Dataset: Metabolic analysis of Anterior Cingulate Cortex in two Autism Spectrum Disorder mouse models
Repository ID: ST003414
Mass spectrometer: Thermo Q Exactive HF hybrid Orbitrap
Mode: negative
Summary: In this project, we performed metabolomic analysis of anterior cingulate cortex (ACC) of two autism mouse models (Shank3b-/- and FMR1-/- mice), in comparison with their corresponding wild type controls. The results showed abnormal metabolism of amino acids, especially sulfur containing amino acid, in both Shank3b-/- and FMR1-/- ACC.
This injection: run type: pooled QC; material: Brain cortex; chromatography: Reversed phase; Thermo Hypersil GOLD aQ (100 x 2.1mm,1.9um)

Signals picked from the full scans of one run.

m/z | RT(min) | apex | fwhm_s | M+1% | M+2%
890.5924 | 14.83 | 1.9e5 | 11 | - | -
802.5610 | 14.83 | 1.6e5 | 9 | 43 | -
545.2750 | 14.83 | 1.5e5 | 5 | - | -
560.2979 | 14.83 | 1.4e5 | 5 | - | -
742.5405 | 14.83 | 1.4e5 | 22 | - | -
865.5780 | 14.83 | 1.4e5 | 12 | - | -
674.4056 | 14.83 | 1.1e5 | 7 | - | -
752.5257 | 14.83 | 9.0e4 | 13 | 69 | -
652.3470 | 14.83 | 8.7e4 | 8 | - | -
688.4671 | 14.83 | 7.5e4 | 8 | - | -
619.2887 | 14.83 | 7.3e4 | 4 | - | -
872.6399 | 14.83 | 7.0e4 | 9 | - | -
869.6920 | 14.83 | 6.6e4 | 8 | - | -
863.6209 | 14.83 | 5.8e4 | 10 | - | -
856.4625 | 14.83 | 4.8e4 | 10 | - | -
552.3320 | 14.85 | 2.7e5 | 11 | 33 | -
578.3110 | 14.85 | 1.9e5 | 6 | 26 | -
795.5190 | 14.85 | 1.9e5 | 28 | - | -
501.2675 | 14.85 | 1.8e5 | 4 | 45 | -
569.2111 | 14.85 | 1.5e5 | 5 | - | -
817.5070 | 14.85 | 1.2e5 | 16 | - | -
694.4329 | 14.85 | 1.2e5 | 8 | - | -
601.1945 | 14.85 | 1.1e5 | 4 | - | -
752.4386 | 14.85 | 1.1e5 | 4 | - | -
646.3744 | 14.85 | 1.0e5 | 10 | 67 | -
746.4271 | 14.85 | 1.0e5 | 11 | - | -
944.5532 | 14.85 | 8.3e4 | 10 | - | -
659.4736 | 14.85 | 7.9e4 | 8 | - | -
810.5295 | 14.85 | 7.6e4 | 12 | - | -
850.5255 | 14.85 | 6.4e4 | 10 | - | -
900.4881 | 14.85 | 6.4e4 | 13 | - | -
843.5933 | 14.85 | 6.0e4 | 9 | - | -
942.5367 | 14.85 | 5.9e4 | 10 | - | -
894.6265 | 14.85 | 5.6e4 | 4 | - | -
603.4495 | 14.86 | 2.8e5 | 6 | 44 | -
681.2364 | 14.86 | 2.7e5 | 8 | - | -
665.4661 | 14.86 | 2.0e5 | 6 | 55 | -
682.2343 | 14.86 | 1.9e5 | 8 | - | -
624.3167 | 14.86 | 1.8e5 | 9 | - | -
808.5158 | 14.86 | 1.7e5 | 16 | 49 | -
847.6277 | 14.86 | 1.7e5 | 12 | 30 | -
812.6645 | 14.86 | 1.6e5 | 11 | 59 | -
726.4588 | 14.86 | 1.6e5 | 7 | - | -
793.5839 | 14.86 | 1.6e5 | 12 | - | -
638.2260 | 14.86 | 1.2e5 | 7 | - | -
928.5591 | 14.86 | 8.3e4 | 9 | - | -
822.5400 | 14.86 | 7.8e4 | 4 | - | -
732.4111 | 14.86 | 7.1e4 | 12 | - | -
938.5276 | 14.86 | 6.5e4 | 5 | - | -
644.3944 | 14.86 | 6.5e4 | 7 | - | -
562.4225 | 14.86 | 6.1e4 | 11 | - | -
623.3755 | 14.86 | 5.6e4 | 8 | - | -
636.3881 | 14.86 | 5.5e4 | 9 | - | -
606.3418 | 14.86 | 5.4e4 | 6 | - | -
694.3591 | 14.86 | 5.4e4 | 4 | - | -
813.5495 | 14.86 | 5.4e4 | 8 | - | -
903.4672 | 14.86 | 5.2e4 | 10 | - | -
984.5494 | 14.86 | 4.9e4 | 5 | - | -
983.5463 | 14.86 | 4.0e4 | 8 | - | -
605.4280 | 14.88 | 2.5e5 | 11 | - | -
999.6455 | 14.88 | 1.8e5 | 5 | - | -
544.2663 | 14.88 | 1.7e5 | 6 | - | -
688.3512 | 14.88 | 1.5e5 | 9 | - | -
594.4137 | 14.88 | 1.3e5 | 12 | - | -
550.3163 | 14.88 | 1.2e5 | 6 | - | -
930.5797 | 14.88 | 1.1e5 | 10 | - | -
721.3578 | 14.88 | 9.8e4 | 7 | - | -
654.4161 | 14.88 | 9.0e4 | 11 | - | -
920.5545 | 14.88 | 8.8e4 | 7 | - | -
872.6828 | 14.88 | 7.2e4 | 8 | - | -
590.3469 | 14.88 | 6.6e4 | 8 | - | -
854.5945 | 14.88 | 6.6e4 | 11 | - | -
898.5806 | 14.88 | 6.1e4 | 8 | - | -
595.4090 | 14.88 | 5.0e4 | 7 | - | -
832.6107 | 14.90 | 2.8e5 | 10 | 54 | -
517.2558 | 14.90 | 2.0e5 | 6 | - | -
756.3261 | 14.90 | 1.5e5 | 4 | - | -
618.3777 | 14.90 | 1.4e5 | 10 | - | -
723.3727 | 14.90 | 1.3e5 | 6 | 48 | -
796.5210 | 14.90 | 1.1e5 | 21 | - | -
716.4164 | 14.90 | 1.1e5 | 12 | - | -
630.3459 | 14.90 | 1.0e5 | 4 | - | -
824.4737 | 14.90 | 9.6e4 | 14 | 50 | -
518.2892 | 14.90 | 9.6e4 | 11 | - | -
618.3439 | 14.90 | 8.9e4 | 14 | - | -
774.4585 | 14.90 | 8.5e4 | 5 | - | -
583.3407 | 14.90 | 8.5e4 | 4 | - | -
728.5601 | 14.90 | 8.0e4 | 17 | - | -
512.1686 | 14.90 | 7.2e4 | 9 | - | -
692.4146 | 14.90 | 7.0e4 | 11 | - | -
937.4933 | 14.90 | 6.0e4 | 19 | - | -
962.4910 | 14.90 | 5.7e4 | 7 | - | -
693.4455 | 14.90 | 5.2e4 | 9 | - | -
992.5419 | 14.90 | 4.8e4 | 11 | - | -
718.5415 | 14.91 | 2.3e5 | 25 | - | -
689.4173 | 14.91 | 2.0e5 | 6 | - | -
704.4165 | 14.91 | 1.8e5 | 10 | 46 | -
558.3171 | 14.91 | 1.7e5 | 6 | - | -
946.4959 | 14.91 | 1.4e5 | 18 | - | -
733.4448 | 14.91 | 1.2e5 | 5 | - | -
930.9908 | 14.91 | 1.2e5 | 30 | - | -
886.5107 | 14.91 | 1.0e5 | 24 | - | -
689.2395 | 14.91 | 9.0e4 | 4 | - | -
759.3899 | 14.91 | 7.5e4 | 12 | - | -
842.5543 | 14.91 | 7.1e4 | 5 | - | -
768.5566 | 14.91 | 6.9e4 | 9 | - | -
879.6031 | 14.91 | 6.7e4 | 22 | - | -
972.5848 | 14.91 | 4.9e4 | 11 | - | -
918.5389 | 14.91 | 4.7e4 | 5 | - | -
871.6286 | 14.91 | 4.7e4 | 9 | - | -
609.1537 | 14.91 | 4.4e4 | 4 | - | -
585.3057 | 14.93 | 2.4e5 | 6 | 39 | -
578.3480 | 14.93 | 1.9e5 | 11 | - | -
858.5876 | 14.93 | 1.5e5 | 6 | 51 | -
606.4302 | 14.93 | 1.1e5 | 12 | - | -
548.3372 | 14.93 | 1.1e5 | 8 | - | -
706.4294 | 14.93 | 1.1e5 | 9 | - | -
713.4754 | 14.93 | 1.1e5 | 4 | - | -
660.3902 | 14.93 | 9.5e4 | 11 | - | -
658.4763 | 14.93 | 7.5e4 | 10 | - | -
632.3583 | 14.93 | 7.1e4 | 20 | - | -
591.1988 | 14.93 | 6.7e4 | 13 | - | -
857.4297 | 14.93 | 6.6e4 | 6 | - | -
882.5281 | 14.93 | 5.5e4 | 10 | - | -
657.4816 | 14.93 | 5.4e4 | 5 | - | -
655.4127 | 14.93 | 5.2e4 | 9 | - | -
674.3689 | 14.93 | 4.9e4 | 9 | - | -
853.6616 | 14.94 | 2.1e5 | 8 | 80 | -
563.3538 | 14.94 | 2.0e5 | 5 | - | -
635.4582 | 14.94 | 1.9e5 | 6 | 46 | -
740.4744 | 14.94 | 1.1e5 | 7 | - | -
777.4726 | 14.94 | 1.0e5 | 8 | - | -
771.3964 | 14.94 | 9.8e4 | 7 | 67 | -
741.4727 | 14.94 | 8.9e4 | 4 | - | -
708.4490 | 14.94 | 7.9e4 | 8 | - | -
768.3971 | 14.94 | 7.9e4 | 8 | - | -
714.5082 | 14.94 | 7.8e4 | 5 | - | -
895.6399 | 14.96 | 2.3e5 | 8 | 73 | 80
600.4188 | 14.96 | 1.6e5 | 7 | 46 | -
986.7831 | 14.96 | 1.2e5 | 7 | 64 | -
511.4740 | 14.96 | 1.2e5 | 4 | - | -
648.3902 | 14.96 | 8.9e4 | 9 | - | -
678.4301 | 14.96 | 8.6e4 | 4 | - | -
599.4197 | 14.96 | 8.4e4 | 6 | - | -
524.2794 | 14.96 | 6.6e4 | 12 | - | -
861.6964 | 14.98 | 1.8e5 | 5 | - | -
931.6395 | 14.98 | 1.7e5 | 7 | 78 | 36
549.4306 | 14.98 | 1.5e5 | 4 | 36 | -
504.3117 | 14.98 | 1.4e5 | 7 | - | -
627.4493 | 14.98 | 9.4e4 | 5 | - | -
633.4887 | 14.98 | 8.7e4 | 8 | - | -
936.6954 | 14.98 | 7.6e4 | 5 | - | -
511.2208 | 14.98 | 7.2e4 | 10 | - | -
975.7825 | 14.98 | 4.3e4 | 5 | - | -
573.2097 | 14.99 | 2.9e5 | 4 | - | -
574.3060 | 14.99 | 2.7e5 | 5 | - | -
601.3004 | 14.99 | 2.4e5 | 4 | - | -
615.4611 | 14.99 | 2.1e5 | 6 | 31 | -
761.4887 | 14.99 | 2.1e5 | 4 | - | -
543.2071 | 14.99 | 2.0e5 | 4 | - | -
545.3120 | 14.99 | 2.0e5 | 4 | - | -
669.4946 | 14.99 | 1.9e5 | 5 | - | -
575.3032 | 14.99 | 1.9e5 | 4 | - | -
529.1217 | 14.99 | 1.9e5 | 4 | - | -
535.2410 | 14.99 | 1.8e5 | 7 | - | -
580.2451 | 14.99 | 1.6e5 | 6 | - | -
906.6393 | 14.99 | 1.6e5 | 5 | - | -
563.1614 | 14.99 | 1.6e5 | 6 | 47 | -
542.2108 | 14.99 | 1.4e5 | 4 | - | -
760.4908 | 14.99 | 1.4e5 | 4 | - | -
512.2188 | 14.99 | 1.4e5 | 4 | - | -
668.4985 | 14.99 | 1.4e5 | 4 | - | -
503.2996 | 14.99 | 1.4e5 | 5 | - | -
507.2429 | 14.99 | 1.3e5 | 6 | - | -
581.2428 | 14.99 | 1.3e5 | 8 | - | -
817.4080 | 14.99 | 1.2e5 | 4 | - | -
506.2457 | 14.99 | 1.1e5 | 6 | - | -
941.5908 | 14.99 | 1.1e5 | 6 | 75 | -
988.7957 | 14.99 | 1.1e5 | 7 | - | -
562.1642 | 14.99 | 1.1e5 | 6 | - | -
721.5064 | 14.99 | 9.7e4 | 8 | - | -
884.4941 | 14.99 | 9.6e4 | 30 | 55 | -
513.2343 | 14.99 | 9.3e4 | 13 | - | -
888.5194 | 14.99 | 9.1e4 | 13 | - | -
579.2485 | 14.99 | 8.9e4 | 5 | - | -
669.4289 | 14.99 | 7.8e4 | 4 | - | -
905.6384 | 14.99 | 7.7e4 | 4 | - | -
887.5171 | 14.99 | 6.0e4 | 8 | - | -
956.6497 | 14.99 | 5.7e4 | 4 | - | -
707.4608 | 14.99 | 4.6e4 | 8 | - | -
826.4901 | 15.01 | 2.1e5 | 31 | 42 | -
740.3966 | 15.01 | 1.8e5 | 7 | 73 | 48
738.3977 | 15.01 | 1.6e5 | 8 | - | -
549.1460 | 15.01 | 1.4e5 | 5 | 39 | -
551.2507 | 15.01 | 1.3e5 | 5 | - | -
505.1382 | 15.01 | 1.3e5 | 4 | - | -
681.4227 | 15.01 | 1.3e5 | 6 | 65 | -
764.5845 | 15.01 | 1.2e5 | 4 | - | -
550.2540 | 15.01 | 1.2e5 | 5 | - | -
519.1542 | 15.01 | 1.1e5 | 4 | - | -
